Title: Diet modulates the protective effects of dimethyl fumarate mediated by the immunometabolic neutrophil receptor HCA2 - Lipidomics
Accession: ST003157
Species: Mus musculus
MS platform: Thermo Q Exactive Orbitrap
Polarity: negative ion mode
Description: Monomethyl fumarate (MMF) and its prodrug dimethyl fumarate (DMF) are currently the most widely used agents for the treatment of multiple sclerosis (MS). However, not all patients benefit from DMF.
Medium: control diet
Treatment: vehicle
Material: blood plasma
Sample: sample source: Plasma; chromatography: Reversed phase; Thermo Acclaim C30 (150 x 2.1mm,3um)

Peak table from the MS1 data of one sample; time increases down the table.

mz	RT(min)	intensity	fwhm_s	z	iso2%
1109.921	20.95	9.7e4	21	1	-
384.935	20.95	9.4e4	10	-	-
497.138	20.95	9.4e4	13	1	-
316.947	20.95	9.4e4	10	-	-
792.861	20.95	9.0e4	10	-	-
738.889	20.95	8.5e4	10	-	-
565.126	20.95	8.3e4	13	1	-
646.857	20.95	7.6e4	10	-	-
860.849	20.95	6.0e4	15	-	-
806.876	20.95	5.8e4	10	-	-
714.844	20.95	5.4e4	10	-	-
633.114	20.95	5.4e4	10	-	-
592.885	20.95	5.2e4	13	-	-
616.929	20.95	5.0e4	10	-	-
564.936	20.95	4.6e4	15	-	-
874.864	20.95	4.5e4	13	-	-
946.835	20.95	4.3e4	13	1	-
701.101	20.95	4.2e4	15	-	-
496.949	20.95	4.1e4	10	-	-
548.942	20.95	4.1e4	10	-	-
524.897	20.95	4.0e4	15	-	-
782.832	20.95	3.9e4	15	-	-
326.188	20.95	3.5e4	338	-	-
442.894	20.95	3.1e4	8	-	-
1010.838	20.95	3.0e4	11	-	-
562.898	20.95	2.8e4	13	-	-
630.886	20.95	2.8e4	10	-	-
944.865	21.00	1.1e5	18	1	-
1083.905	21.00	5.1e4	21	1	22
994.880	21.00	4.2e4	15	1	26
297.153	21.00	3.5e4	275	-	-
635.635	21.00	3.3e4	69	-	-
918.850	21.04	1.5e5	10	1	-
903.766	21.08	2.5e5	10	1	-
929.782	21.08	1.6e5	10	1	19
955.796	21.08	3.8e4	15	-	-
1123.936	21.12	4.4e5	24	1	29
1191.923	21.12	7.7e4	21	1	33
1259.910	21.12	3.0e4	18	1	-
932.866	21.17	3.2e5	16	1	22
958.880	21.17	2.7e5	24	1	-
1097.920	21.17	1.3e5	24	1	25
1418.100	21.17	8.2e4	16	1	58
527.447	21.21	3.3e4	16	1	-
494.911	21.26	3.2e4	14	-	-
946.881	21.30	9.8e4	14	1	23
649.651	21.30	4.8e4	59	1	12
656.886	21.39	8.8e4	11	-	-
724.874	21.39	5.8e4	11	-	-
378.153	21.39	5.6e4	11	-	-
497.139	21.39	5.6e4	11	-	-
429.151	21.39	5.2e4	11	-	-
1111.937	21.39	4.9e4	28	1	24
670.902	21.39	4.8e4	11	-	-
578.869	21.39	4.6e4	11	-	-
1554.151	21.39	4.5e4	11	1	61
792.861	21.39	4.2e4	11	-	-
565.126	21.39	4.1e4	11	-	-
510.882	21.39	4.0e4	11	-	-
931.798	21.39	3.7e4	20	-	-
663.667	21.39	3.5e4	78	1	11
738.889	21.39	3.5e4	11	-	-
686.425	21.39	3.2e4	11	-	-
646.857	21.39	3.1e4	11	-	-
860.849	21.39	2.9e4	14	-	-
714.457	21.39	2.8e4	11	-	-
351.135	21.39	2.8e4	11	-	-
1486.164	21.44	2.6e5	14	1	57
960.897	21.44	1.3e5	14	1	24
1365.975	21.49	2.8e4	194	-	-
677.682	21.63	5.0e4	52	1	-
325.185	21.67	1.9e5	390	-	-
1554.228	21.67	1.6e5	17	1	59
339.200	21.67	1.2e5	388	-	-
311.169	21.67	1.1e5	372	-	-
1126.956	21.67	5.5e4	22	1	-
352.854	21.67	5.3e4	36	-	-
691.698	21.67	3.7e4	57	1	-
705.714	21.67	3.4e4	68	1	-
353.201	21.67	3.1e4	314	-	-
265.148	21.67	2.8e4	282	-	-
309.175	21.67	2.7e4	247	-	-
520.911	21.72	6.6e5	11	1	3
602.915	21.72	3.7e5	11	1	-
534.927	21.72	2.7e5	14	1	-
670.903	21.72	2.5e5	11	1	-
578.870	21.72	2.2e5	11	-	-
646.858	21.72	1.8e5	11	-	-
510.882	21.72	1.7e5	11	-	-
384.936	21.72	9.8e4	14	-	-
316.948	21.72	9.6e4	14	-	-
592.886	21.72	7.9e4	11	-	-
565.127	21.72	7.5e4	11	1	-
497.139	21.72	7.4e4	14	1	-
580.867	21.72	7.2e4	11	1	-
378.154	21.72	7.0e4	14	-	-
633.115	21.72	6.7e4	11	-	-
616.930	21.72	6.6e4	11	-	-
564.938	21.72	6.1e4	11	-	-
429.151	21.72	6.1e4	14	1	-
648.856	21.72	5.9e4	17	-	-
701.103	21.72	5.8e4	11	-	-
524.898	21.72	5.4e4	11	-	-
630.887	21.72	5.3e4	14	-	-
684.918	21.72	5.1e4	11	-	-
442.895	21.72	4.6e4	11	-	-
512.879	21.72	4.3e4	11	-	-
503.882	21.72	4.2e4	14	-	-
496.950	21.72	4.1e4	11	-	-
428.070	21.72	4.1e4	17	1	24
438.099	21.72	4.1e4	20	1	-
379.157	21.72	3.8e4	14	-	-
548.943	21.72	3.7e4	14	-	-
351.135	21.72	3.1e4	17	-	-
420.842	21.72	3.0e4	22	-	-
638.825	21.72	2.8e4	11	-	-
393.173	21.72	2.8e4	195	1	-
656.887	21.76	5.6e5	11	1	-
724.875	21.76	4.3e5	8	-	-
792.862	21.76	2.8e5	8	-	-
738.890	21.76	2.0e5	11	-	-
860.850	21.76	1.7e5	8	-	-
714.846	21.76	1.7e5	8	-	-
806.878	21.76	1.6e5	8	-	-
928.838	21.76	1.2e5	8	-	-
782.833	21.76	1.1e5	8	-	-
874.866	21.76	1.1e5	11	-	-
537.902	21.76	8.0e4	8	-	-
850.821	21.76	7.8e4	8	-	-
660.874	21.76	7.7e4	11	-	-
996.825	21.76	7.6e4	11	-	-
686.427	21.76	7.4e4	14	1	-
942.853	21.76	7.3e4	11	-	-
632.925	21.76	7.1e4	11	-	-
728.861	21.76	7.0e4	11	-	-
918.809	21.76	6.2e4	11	-	-
698.875	21.76	5.7e4	11	-	-
796.849	21.76	5.7e4	11	-	-
1010.842	21.76	5.6e4	11	-	-
704.429	21.76	5.5e4	14	1	41
676.398	21.76	5.4e4	14	1	39
864.837	21.76	5.3e4	11	-	-
752.906	21.76	5.2e4	14	-	-
714.458	21.76	5.2e4	14	1	-
1064.813	21.76	5.2e4	11	-	-
770.520	21.76	5.2e4	14	1	-
742.490	21.76	5.0e4	11	1	-
820.893	21.76	4.7e4	14	-	-
732.460	21.76	4.6e4	11	1	-
798.552	21.76	4.4e4	14	1	-
766.862	21.76	4.3e4	11	-	-
788.523	21.76	4.2e4	14	1	-
986.796	21.76	3.9e4	11	-	-
932.825	21.76	3.9e4	11	-	-
784.832	21.76	3.7e4	14	-	-
658.395	21.76	3.7e4	14	1	-
648.366	21.76	3.7e4	14	-	-
760.492	21.76	3.7e4	11	-	-
666.368	21.76	3.5e4	14	-	-
670.732	21.76	3.5e4	14	-	-
1078.828	21.76	3.4e4	17	-	-
816.554	21.76	3.3e4	11	-	-
888.882	21.76	3.2e4	11	-	-
1054.783	21.76	3.0e4	17	-	-
826.585	21.76	2.9e4	11	1	-
1000.810	21.76	2.9e4	14	-	-
366.869	21.81	3.8e4	36	-	-
571.850	21.81	2.9e4	36	-	-
378.154	22.05	6.5e4	29	-	-
821.500	22.05	3.4e4	73	-	-
519.150	22.05	3.3e4	34	-	-
578.871	22.09	3.1e5	179	1	33
646.859	22.09	3.0e5	198	1	32
510.883	22.09	1.8e5	188	-	-
660.875	22.09	1.1e5	162	-	-
592.887	22.09	1.1e5	161	-	-
537.902	22.09	1.0e5	189	-	-
315.042	22.09	9.8e4	61	-	-
565.127	22.09	8.9e4	247	1	-
698.875	22.09	8.4e4	109	-	-
701.103	22.09	8.1e4	236	-	-
632.926	22.09	8.1e4	190	-	-
564.938	22.09	7.9e4	143	-	-
497.140	22.09	7.9e4	281	-	-
633.115	22.09	7.9e4	273	-	-
837.078	22.09	7.6e4	425	-	-
769.091	22.09	7.5e4	273	-	-
766.862	22.09	7.2e4	125	1	-
512.880	22.09	7.0e4	50	-	-
630.888	22.09	6.4e4	161	-	-
524.899	22.09	6.2e4	176	-	-
636.831	22.09	6.0e4	28	-	-
704.819	22.09	5.8e4	33	-	-
568.842	22.09	5.7e4	28	-	-
429.152	22.09	5.5e4	290	-	-
496.951	22.09	4.7e4	153	-	-
687.894	22.09	4.5e4	164	-	-
442.895	22.09	4.5e4	43	-	-
663.849	22.09	4.0e4	28	-	-
562.900	22.09	3.8e4	112	-	-
527.873	22.09	3.6e4	33	-	-
469.914	22.09	3.3e4	159	-	-
551.918	22.09	3.3e4	215	-	-
500.854	22.09	3.0e4	20	-	-
644.904	22.09	2.9e4	118	-	-
374.907	22.09	2.9e4	35	-	-
796.850	22.14	1.3e5	189	-	-
864.838	22.14	1.3e5	192	1	-
673.877	22.14	1.0e5	426	1	-
716.844	22.14	8.9e4	194	-	-
834.850	22.14	6.6e4	77	-	-
920.807	22.14	5.2e4	178	-	-
772.807	22.14	4.9e4	39	-	-
908.783	22.14	4.5e4	30	-	-
755.881	22.14	4.5e4	260	-	-
646.942	22.14	4.3e4	175	-	-
798.848	22.14	4.3e4	93	-	-
712.892	22.14	4.1e4	109	-	-
1056.779	22.14	4.0e4	127	-	-
891.859	22.14	4.0e4	147	-	-
731.836	22.14	3.7e4	30	-	-
1150.801	22.14	3.3e4	196	-	-
842.791	22.14	3.1e4	30	-	-
816.555	22.19	8.9e4	12	1	45
826.586	22.19	6.9e4	35	-	-
438.099	22.19	6.7e4	12	-	-
687.431	22.19	6.1e4	49	-	-
428.071	22.19	5.4e4	32	-	-
649.370	22.19	5.3e4	38	-	-
798.553	22.19	5.3e4	30	-	-
806.528	22.19	3.4e4	20	-	-
976.852	22.19	3.2e4	171	-	-
760.865	22.19	2.9e4	61	-	-
1122.769	22.24	5.5e4	241	1	-
970.828	22.24	4.4e4	34	-	-
714.846	22.29	2.9e5	236	1	-
782.834	22.29	2.3e5	242	1	35
850.822	22.29	1.9e5	178	1	35
918.810	22.29	1.6e5	175	-	-
728.862	22.29	1.3e5	193	1	38
932.826	22.29	1.2e5	34	1	31
1000.813	22.29	9.5e4	138	-	-
1054.783	22.29	9.3e4	175	-	-
700.914	22.29	8.7e4	161	-	-
809.853	22.29	8.2e4	267	1	-
768.902	22.29	6.5e4	182	-	-
877.840	22.29	6.3e4	417	1	-
929.845	22.29	6.1e4	238	-	-
905.066	22.29	6.0e4	248	1	-
902.839	22.29	5.8e4	60	1	-
714.930	22.29	5.7e4	138	-	-
945.828	22.29	5.7e4	200	1	-
782.916	22.29	5.7e4	233	-	-
918.891	22.29	5.6e4	38	-	-
836.890	22.29	5.6e4	138	-	-
850.905	22.29	5.5e4	97	-	-
1013.817	22.29	5.3e4	92	1	-
904.879	22.29	5.2e4	62	1	-
894.847	22.29	5.1e4	26	-	-
972.867	22.29	4.7e4	41	-	-
780.879	22.29	4.7e4	143	-	-
840.795	22.29	4.6e4	32	-	-
1190.757	22.29	4.6e4	365	1	-
848.867	22.29	4.4e4	105	-	-
908.865	22.29	4.4e4	26	-	-
840.876	22.29	4.0e4	105	-	-
976.768	22.29	4.0e4	26	-	-
662.872	22.29	3.8e4	156	-	-
866.837	22.29	3.7e4	152	-	-
595.862	22.29	3.6e4	92	-	-
1038.816	22.29	3.5e4	32	1	-
986.879	22.29	3.3e4	49	-	-
1040.854	22.29	3.2e4	23	-	-
851.094	22.29	3.2e4	215	-	-
919.082	22.29	3.2e4	186	-	-
935.800	22.29	3.0e4	41	-	-
1052.833	22.29	2.9e4	57	-	-
987.071	22.29	2.9e4	85	-	-
799.825	22.29	2.9e4	36	-	-
974.815	22.29	2.9e4	27	-	-
986.796	22.33	1.1e5	254	1	49
605.890	22.33	1.1e5	423	1	-
741.865	22.33	9.3e4	390	-	-
1068.799	22.33	7.0e4	36	-	-
861.858	22.33	6.9e4	235	-	-
758.870	22.33	5.7e4	302	-	-
807.884	22.33	5.6e4	232	-	-
690.884	22.33	5.1e4	185	-	-
973.055	22.33	4.9e4	182	1	-
619.906	22.33	4.7e4	245	-	-
916.856	22.33	3.9e4	99	-	-
1011.848	22.33	3.9e4	54	-	-
984.843	22.33	3.7e4	36	-	-
1041.043	22.33	3.6e4	76	-	-
1027.836	22.33	3.5e4	41	-	-
772.886	22.33	3.3e4	225	-	-
594.884	22.33	2.9e4	164	-	-
959.848	22.38	4.4e4	36	-	-
676.399	22.48	1.6e5	13	1	-
686.428	22.48	1.3e5	10	-	-
704.431	22.48	1.3e5	10	1	42
648.368	22.48	1.0e5	13	-	-
714.459	22.48	9.2e4	16	-	-
732.462	22.48	9.0e4	16	1	-
844.587	22.48	8.8e4	25	1	40
658.396	22.48	7.9e4	27	-	-
742.491	22.48	7.2e4	13	1	-
760.493	22.48	6.9e4	10	1	41
666.370	22.48	6.7e4	13	1	-
788.524	22.48	5.8e4	13	1	42
854.617	22.48	5.6e4	13	1	-
872.619	22.48	5.6e4	34	-	-
770.522	22.48	5.5e4	45	-	-
694.402	22.48	4.8e4	50	-	-
311.202	22.48	4.6e4	133	-	-
882.648	22.48	4.2e4	40	1	-
722.433	22.48	4.0e4	50	-	-
834.559	22.48	3.7e4	17	-	-
571.851	22.48	3.4e4	24	-	-
900.650	22.48	3.4e4	45	-	-
910.680	22.48	3.1e4	38	1	-
928.684	22.48	2.9e4	24	-	-
1361.177	22.59	2.8e4	21	1	-
1210.995	22.65	2.8e4	27	-	-
873.622	22.71	3.2e4	38	-	-
459.328	23.10	6.4e4	405	-	-
492.917	23.18	3.0e4	273	-	-
1037.829	23.24	3.5e4	61	-	-
900.651	23.26	3.0e4	46	-	-
1417.242	23.26	2.7e4	135	-	-
666.369	23.61	4.7e4	36	1	-
1155.933	23.61	3.1e4	256	-	-
1390.210	23.61	2.8e4	23	1	-
1278.086	23.76	3.3e4	161	-	-
1183.965	23.76	3.0e4	147	-	-
969.841	23.78	4.0e4	91	-	-
1269.778	24.22	2.9e4	72	-	-
1098.808	24.28	2.9e4	68	-	-
1030.822	24.33	3.4e4	412	-	-
1163.807	24.38	2.7e4	118	-	-
1210.994	24.40	3.4e4	61	-	-
1127.901	24.40	3.1e4	176	-	-
1032.815	24.48	2.8e4	123	-	-
1071.824	24.50	3.0e4	88	-	-
1277.082	24.52	3.4e4	287	-	-
964.827	24.66	3.7e4	18	-	-
1154.931	25.04	4.2e4	108	-	-
1340.749	25.34	2.9e4	83	-	-
1211.996	25.36	3.3e4	110	-	-
1136.926	25.45	5.6e4	153	-	-
1081.804	25.48	4.1e4	260	-	-
1042.808	25.52	2.8e4	131	-	-
1249.050	25.70	4.2e4	169	-	-
1217.780	25.70	3.0e4	168	-	-
1222.022	25.73	4.0e4	171	-	-
1204.774	25.78	4.3e4	294	-	-
697.888	25.80	3.5e4	73	-	-
770.864	25.85	3.0e4	58	-	-
1098.808	25.87	3.0e4	22	-	-
566.901	25.91	3.9e4	55	-	-
991.811	26.05	3.1e4	9	-	-
753.854	26.05	2.8e4	18	-	-
666.369	26.07	8.7e4	31	-	-
649.369	26.07	8.1e4	12	-	-
694.400	26.07	6.6e4	54	-	-
638.337	26.07	5.8e4	14	1	-
668.366	26.07	5.6e4	20	1	-
696.398	26.07	4.6e4	15	-	-
790.522	26.07	4.1e4	15	-	-
823.869	26.07	3.9e4	377	-	-
724.430	26.07	3.8e4	20	-	-
662.418	26.07	3.7e4	34	-	-
817.557	26.07	3.6e4	23	-	-
707.430	26.07	3.6e4	18	-	-
718.446	26.07	3.3e4	16	-	-
1149.791	26.07	3.1e4	440	-	-
812.604	26.07	2.9e4	28	-	-
434.894	26.07	2.8e4	19	-	-
556.817	26.07	2.8e4	54	-	-
688.430	26.07	2.8e4	75	-	-
1182.962	26.09	3.7e4	250	-	-
1126.897	26.09	3.5e4	220	-	-
1109.897	26.09	3.1e4	57	-	-
1362.180	26.09	2.8e4	12	-	-
1306.116	26.09	2.8e4	116	-	-
1340.749	26.12	3.3e4	35	-	-
634.889	26.14	4.2e4	130	-	-
770.864	26.14	3.5e4	8	-	-
702.878	26.41	3.3e4	141	-	-
1138.931	26.45	2.8e4	152	-	-
910.678	26.48	2.7e4	75	-	-
1554.736	26.50	3.4e4	24	-	-
793.839	26.53	3.4e4	8	-	-
872.618	26.53	2.7e4	154	-	-
1193.992	26.70	5.5e4	15	1	-
826.857	26.70	5.1e4	104	-	-
1306.115	26.75	2.7e4	253	-	-
1147.817	26.82	3.5e4	211	-	-
1326.733	26.82	2.9e4	61	-	-
1408.734	26.82	2.8e4	36	-	-
